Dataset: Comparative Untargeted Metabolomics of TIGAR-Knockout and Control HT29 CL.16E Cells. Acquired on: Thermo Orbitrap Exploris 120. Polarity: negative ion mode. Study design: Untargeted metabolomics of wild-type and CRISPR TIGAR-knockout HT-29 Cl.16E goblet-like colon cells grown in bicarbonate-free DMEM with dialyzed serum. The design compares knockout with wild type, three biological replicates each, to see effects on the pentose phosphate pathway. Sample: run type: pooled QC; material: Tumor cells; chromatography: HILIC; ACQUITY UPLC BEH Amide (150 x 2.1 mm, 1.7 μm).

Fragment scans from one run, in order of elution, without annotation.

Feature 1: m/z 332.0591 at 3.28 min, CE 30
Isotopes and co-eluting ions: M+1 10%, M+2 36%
Peak,Ion m/z,Intensity [%]
1,202.0788,100
2,203.0862,53

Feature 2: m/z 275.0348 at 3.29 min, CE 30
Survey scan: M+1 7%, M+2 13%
Peak,Ion m/z,Intensity [%]
1,141.0675,8
2,151.0521,9
3,152.0363,5
4,169.0625,9
5,195.0414,7
6,202.0788,100
7,203.0867,48

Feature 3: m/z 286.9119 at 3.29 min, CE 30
Peak,Ion m/z,Intensity [%]
1,61.9883,13
2,78.9589,5
3,115.0101,7
4,201.0715,6
5,202.0551,6
6,202.0788,100
7,202.1021,6
8,203.0861,50
9,232.9245,44

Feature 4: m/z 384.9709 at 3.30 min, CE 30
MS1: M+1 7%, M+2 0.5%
Peak,Ion m/z,Intensity [%]
1,168.9892,87
2,202.0788,100
3,202.1021,6
4,203.0863,54

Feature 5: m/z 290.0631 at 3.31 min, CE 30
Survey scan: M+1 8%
Peak,Ion m/z,Intensity [%]
1,61.9884,100
2,202.0788,36
3,203.0862,18
4,233.9245,6

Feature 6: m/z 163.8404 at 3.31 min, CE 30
Peak,Ion m/z,Intensity [%]
1,66.0099,20
2,93.0346,14
3,96.9661,20
4,118.9926,27
5,120.0316,20
6,135.0425,16
7,163.8402,100

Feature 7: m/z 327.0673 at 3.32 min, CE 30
Peak,Ion m/z,Intensity [%]
1,202.0788,100
2,203.0862,45

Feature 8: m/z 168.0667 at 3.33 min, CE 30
Peak,Ion m/z,Intensity [%]
1,96.9601,17
2,132.8678,100

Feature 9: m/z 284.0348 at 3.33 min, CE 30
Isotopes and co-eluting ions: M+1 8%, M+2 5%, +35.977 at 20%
Peak,Ion m/z,Intensity [%]
1,57.9756,84
2,78.9594,5
3,202.0788,100
4,203.0863,52

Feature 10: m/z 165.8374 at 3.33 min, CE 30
Peak,Ion m/z,Intensity [%]
1,41.9985,21
2,47.9266,13
3,66.0098,13
4,70.0299,16
5,79.9574,17
6,85.0408,28
7,87.9087,16
8,97.0412,39
9,106.9812,19
10,121.0300,32
11,139.0514,28
12,165.8380,100

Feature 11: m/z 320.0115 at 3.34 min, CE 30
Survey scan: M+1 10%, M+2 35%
Peak,Ion m/z,Intensity [%]
1,57.9757,100
2,78.9590,8
3,96.9699,10
4,157.0500,6
5,168.9900,4
6,202.0788,62
7,203.0863,30

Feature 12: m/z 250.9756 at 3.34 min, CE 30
Peak,Ion m/z,Intensity [%]
1,84.9903,13
2,202.0788,100
3,203.0861,55

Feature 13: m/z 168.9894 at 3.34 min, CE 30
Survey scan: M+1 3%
Peak,Ion m/z,Intensity [%]
1,41.9986,7
2,85.0408,5
3,96.9601,38
4,132.8679,39
5,134.8654,100
6,151.0514,5
7,168.9895,49

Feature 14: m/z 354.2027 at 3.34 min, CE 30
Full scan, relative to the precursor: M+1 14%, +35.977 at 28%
Peak,Ion m/z,Intensity [%]
1,130.0875,17
2,202.0788,100
3,203.0861,45
4,223.1086,12
5,354.2012,6

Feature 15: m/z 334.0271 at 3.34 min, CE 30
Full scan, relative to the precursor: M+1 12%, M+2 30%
Peak,Ion m/z,Intensity [%]
1,201.0717,5
2,202.0788,100
3,203.0865,39

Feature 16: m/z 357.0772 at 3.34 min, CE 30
Peak,Ion m/z,Intensity [%]
1,202.0788,100
2,203.0860,53

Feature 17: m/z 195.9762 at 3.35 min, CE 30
Peak,Ion m/z,Intensity [%]
1,70.9461,50
2,72.9432,51
3,75.0091,20
4,87.9726,41
5,89.9699,49
6,125.0167,42
7,151.0512,100

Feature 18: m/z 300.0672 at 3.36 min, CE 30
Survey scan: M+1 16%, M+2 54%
Peak,Ion m/z,Intensity [%]
1,99.0087,8
2,202.0788,100
3,203.0865,49
4,282.0761,8

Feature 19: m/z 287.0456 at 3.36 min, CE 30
Peak,Ion m/z,Intensity [%]
1,78.9599,4
2,115.0100,5
3,202.0788,100
4,203.0862,53
5,232.9247,44
6,233.9229,9

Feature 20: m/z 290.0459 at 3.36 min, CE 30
Peak,Ion m/z,Intensity [%]
1,61.9884,43
2,115.0104,8
3,202.0788,100
4,202.1022,5
5,203.0864,54

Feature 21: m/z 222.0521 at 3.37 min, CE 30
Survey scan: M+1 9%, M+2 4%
Peak,Ion m/z,Intensity [%]
1,98.0247,6
2,121.0409,32
3,160.8327,4
4,195.0423,4
5,202.0788,100
6,203.0863,53

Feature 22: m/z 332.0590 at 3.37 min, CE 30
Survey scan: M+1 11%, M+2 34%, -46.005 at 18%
Peak,Ion m/z,Intensity [%]
1,202.0788,100
2,203.0859,47

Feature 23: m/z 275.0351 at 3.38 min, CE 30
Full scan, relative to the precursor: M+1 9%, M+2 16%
Peak,Ion m/z,Intensity [%]
1,141.0672,6
2,151.0525,5
3,202.0788,100
4,203.0855,54

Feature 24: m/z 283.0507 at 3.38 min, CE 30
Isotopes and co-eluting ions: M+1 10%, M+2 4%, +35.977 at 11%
Peak,Ion m/z,Intensity [%]
1,57.9757,100
2,113.0361,7
3,180.0784,5
4,202.0289,5
5,202.0788,72
6,203.0860,33

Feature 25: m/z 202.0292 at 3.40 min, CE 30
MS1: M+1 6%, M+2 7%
Peak,Ion m/z,Intensity [%]
1,50.9103,37
2,54.0129,44
3,108.9422,42
4,124.0517,52
5,157.0767,100

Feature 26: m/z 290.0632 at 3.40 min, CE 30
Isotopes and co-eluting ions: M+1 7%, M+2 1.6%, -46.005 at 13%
Peak,Ion m/z,Intensity [%]
1,61.9884,100
2,110.0361,4
3,115.0100,8
4,155.0830,5
5,202.0788,43
6,203.0861,22
7,233.9236,6

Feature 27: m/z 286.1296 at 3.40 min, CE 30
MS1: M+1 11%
Peak,Ion m/z,Intensity [%]
1,78.9590,100
2,202.0788,18
3,203.0865,8
4,232.9245,6

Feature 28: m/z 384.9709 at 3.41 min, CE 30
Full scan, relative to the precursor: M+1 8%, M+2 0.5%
Peak,Ion m/z,Intensity [%]
1,168.9894,66
2,169.9936,4
3,202.0788,100
4,202.1022,6
5,203.0861,56

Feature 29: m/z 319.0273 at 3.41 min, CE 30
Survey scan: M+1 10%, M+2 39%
Peak,Ion m/z,Intensity [%]
1,57.9758,9
2,201.0689,4
3,202.0788,100
4,203.0863,54

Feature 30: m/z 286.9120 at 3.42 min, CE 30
Peak,Ion m/z,Intensity [%]
1,78.9590,100
2,80.9633,5
3,202.0788,95
4,203.0863,52
5,216.0450,7
6,232.9244,40

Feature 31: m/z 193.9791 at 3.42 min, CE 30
Peak,Ion m/z,Intensity [%]
1,70.9461,100
2,87.9728,68
3,123.0563,21
4,130.9930,21
5,135.9812,25
6,151.0526,25
7,166.0632,25

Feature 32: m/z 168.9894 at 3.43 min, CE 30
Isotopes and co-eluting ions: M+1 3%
Peak,Ion m/z,Intensity [%]
1,41.9985,4
2,96.9601,16
3,126.0565,5
4,132.8678,45
5,134.8654,100
6,168.9894,69

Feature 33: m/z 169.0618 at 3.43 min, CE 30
Peak,Ion m/z,Intensity [%]
1,94.1084,6
2,96.9603,15
3,98.9296,7
4,104.1395,7
5,108.0458,10
6,132.8681,44
7,134.8655,100
8,156.9944,6

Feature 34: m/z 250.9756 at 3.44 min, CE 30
Peak,Ion m/z,Intensity [%]
1,84.9906,24
2,87.9729,4
3,201.0708,6
4,202.0788,100
5,202.1021,6
6,203.0864,54

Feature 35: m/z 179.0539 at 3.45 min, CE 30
Peak,Ion m/z,Intensity [%]
1,41.9986,6
2,70.9460,13
3,72.9433,10
4,87.9729,5
5,89.9699,5
6,113.0359,7
7,134.0612,100
8,135.0453,9
9,135.0659,15
10,136.0402,6
11,179.0560,16

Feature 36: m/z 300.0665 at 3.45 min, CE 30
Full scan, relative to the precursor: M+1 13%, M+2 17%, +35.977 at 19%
Peak,Ion m/z,Intensity [%]
1,99.0087,15
2,202.0553,7
3,202.0788,100
4,203.0864,45

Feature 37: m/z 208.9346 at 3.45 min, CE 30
Peak,Ion m/z,Intensity [%]
1,202.0552,5
2,202.0788,100
3,203.0860,46

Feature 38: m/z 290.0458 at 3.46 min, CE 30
Peak,Ion m/z,Intensity [%]
1,61.9884,18
2,201.0716,6
3,202.0788,100
4,202.1021,6
5,203.0862,44

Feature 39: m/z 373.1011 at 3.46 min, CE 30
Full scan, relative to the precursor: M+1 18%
Peak,Ion m/z,Intensity [%]
1,201.0704,4
2,202.0788,100
3,202.1022,5
4,203.0862,50

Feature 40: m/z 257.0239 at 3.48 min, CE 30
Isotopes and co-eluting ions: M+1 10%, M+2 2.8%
Peak,Ion m/z,Intensity [%]
1,113.0359,5
2,129.0126,9
3,156.0135,6
4,167.0466,6
5,202.0788,100
6,203.0860,49

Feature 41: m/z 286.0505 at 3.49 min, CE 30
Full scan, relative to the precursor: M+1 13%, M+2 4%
Peak,Ion m/z,Intensity [%]
1,57.9756,100
2,78.9590,18
3,202.0788,38
4,203.0864,17
5,232.9249,20

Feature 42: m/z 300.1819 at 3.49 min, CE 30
Peak,Ion m/z,Intensity [%]
1,99.0087,46
2,201.0708,4
3,202.0551,6
4,202.0788,100
5,202.1023,6
6,203.0861,52

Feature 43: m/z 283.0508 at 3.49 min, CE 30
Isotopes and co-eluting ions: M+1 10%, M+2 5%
Peak,Ion m/z,Intensity [%]
1,57.9756,24
2,202.0788,100
3,203.0862,59

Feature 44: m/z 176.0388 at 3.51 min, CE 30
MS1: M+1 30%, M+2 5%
Peak,Ion m/z,Intensity [%]
1,46.9961,100
2,84.0455,30
3,98.0246,72
4,128.0352,60
5,176.0385,32

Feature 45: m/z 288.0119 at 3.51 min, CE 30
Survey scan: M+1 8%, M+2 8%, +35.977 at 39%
Peak,Ion m/z,Intensity [%]
1,57.9757,40
2,59.9715,22
3,201.0685,4
4,202.0788,100
5,202.1022,6
6,203.0858,46
7,232.9254,13

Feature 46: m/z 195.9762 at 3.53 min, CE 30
Peak,Ion m/z,Intensity [%]
1,49.0587,28
2,62.0068,27
3,70.9461,77
4,72.9431,84
5,75.0087,35
6,87.9726,42
7,89.9701,63
8,95.8665,29
9,98.0253,28
10,120.9693,45
11,125.0165,75
12,129.0195,37
13,138.9798,37
14,151.0518,100
15,177.9912,57
16,178.9833,39
17,192.9918,27

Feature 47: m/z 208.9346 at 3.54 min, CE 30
Peak,Ion m/z,Intensity [%]
1,79.9573,27
2,80.9651,9
3,84.9905,4
4,165.0668,6
5,202.0788,100
6,203.0865,48
7,203.1759,4

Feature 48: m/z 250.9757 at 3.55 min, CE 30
Peak,Ion m/z,Intensity [%]
1,79.9809,6
2,84.9904,23
3,126.0566,5
4,166.0617,4
5,202.0552,7
6,202.0788,100
7,203.0860,54

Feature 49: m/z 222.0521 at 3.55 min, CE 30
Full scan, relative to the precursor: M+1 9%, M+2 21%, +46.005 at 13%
Peak,Ion m/z,Intensity [%]
1,202.0788,100
2,203.0862,51
3,219.0851,4
4,222.0523,11

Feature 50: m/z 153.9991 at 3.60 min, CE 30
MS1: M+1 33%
Peak,Ion m/z,Intensity [%]
1,78.9590,100
2,96.9695,17
3,150.9801,6
4,153.9991,17

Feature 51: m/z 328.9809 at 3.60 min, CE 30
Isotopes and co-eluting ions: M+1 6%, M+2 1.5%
Peak,Ion m/z,Intensity [%]
1,57.9756,19
2,125.0356,4
3,152.9957,100
4,155.0825,7
5,165.0668,18
6,181.0618,11
7,191.0459,4
8,202.0788,5
9,209.0567,8
10,225.0516,26
11,253.0465,19
12,271.0569,5

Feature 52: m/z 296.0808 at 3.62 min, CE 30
Peak,Ion m/z,Intensity [%]
1,126.0562,11
2,197.0928,6
3,202.0788,100
4,203.0863,47

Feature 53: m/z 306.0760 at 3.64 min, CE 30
Peak,Ion m/z,Intensity [%]
1,80.9655,8
2,113.0361,5
3,125.0360,6
4,180.0782,5
5,202.0788,100
6,203.0856,46
7,224.0669,5
8,225.0521,6
9,261.0212,5

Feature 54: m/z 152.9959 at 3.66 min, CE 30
Peak,Ion m/z,Intensity [%]
1,41.9986,59
2,66.0350,84
3,70.0298,45
4,74.0070,61
5,80.9651,27
6,96.0090,29
7,96.9604,100
8,110.0256,28
9,111.0198,48
10,112.0150,29
11,112.0412,42
12,112.0770,73
13,113.0722,94
14,128.0359,54

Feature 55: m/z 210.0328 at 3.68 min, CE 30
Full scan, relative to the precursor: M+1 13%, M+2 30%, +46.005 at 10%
Peak,Ion m/z,Intensity [%]
1,78.9590,51
2,96.9694,21
3,116.0510,12
4,120.9700,7
5,125.0164,11
6,135.9807,10
7,137.0164,69
8,138.0195,4
9,139.0319,11
10,152.9957,73
11,165.0667,7
12,166.0436,6
13,201.0326,7
14,202.0788,100
15,203.0862,45
16,210.0348,36

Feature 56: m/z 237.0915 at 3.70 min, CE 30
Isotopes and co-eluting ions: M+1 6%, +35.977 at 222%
Peak,Ion m/z,Intensity [%]
1,72.0090,1
2,79.9575,2
3,80.9652,1
4,106.9814,1
5,116.9286,1
6,162.0558,1
7,181.0059,2
8,198.0326,7
9,202.0788,4
10,203.0865,2
11,237.0914,100

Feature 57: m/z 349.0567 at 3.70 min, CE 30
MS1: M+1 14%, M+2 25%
Peak,Ion m/z,Intensity [%]
1,128.0352,100
2,198.0325,9
3,202.0788,10
4,203.0862,5

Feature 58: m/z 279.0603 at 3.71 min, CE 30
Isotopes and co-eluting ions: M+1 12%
Peak,Ion m/z,Intensity [%]
1,128.0353,100
2,202.0788,4

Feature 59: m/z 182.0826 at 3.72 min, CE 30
Peak,Ion m/z,Intensity [%]
1,82.0299,5
2,94.0301,5
3,112.9611,100
4,137.0162,29
5,138.0198,20
6,139.0134,42

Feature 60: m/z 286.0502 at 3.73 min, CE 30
Peak,Ion m/z,Intensity [%]
1,57.9757,100
2,61.9885,6
3,74.0249,5
4,125.0364,10
5,135.0299,10
6,166.0631,7
7,201.0331,4
8,202.0299,4
9,202.0788,79
10,203.0864,39
11,232.9243,9

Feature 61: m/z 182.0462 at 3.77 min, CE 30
Peak,Ion m/z,Intensity [%]
1,112.9611,100
2,137.0163,20
3,138.0200,5
4,139.0132,13

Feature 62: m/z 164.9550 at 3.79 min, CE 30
Peak,Ion m/z,Intensity [%]
1,41.9985,5
2,75.0086,8
3,98.9633,20
4,121.0295,65
5,137.0716,3
6,149.0091,3
7,164.9549,100

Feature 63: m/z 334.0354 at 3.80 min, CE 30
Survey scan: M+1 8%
Peak,Ion m/z,Intensity [%]
1,165.0672,4
2,181.0622,4
3,182.0936,5
4,201.0724,4
5,202.0788,100
6,203.0861,55
7,215.0567,4
8,224.0677,21
9,225.0515,7
10,226.0831,5
11,253.0462,6
12,316.0247,16
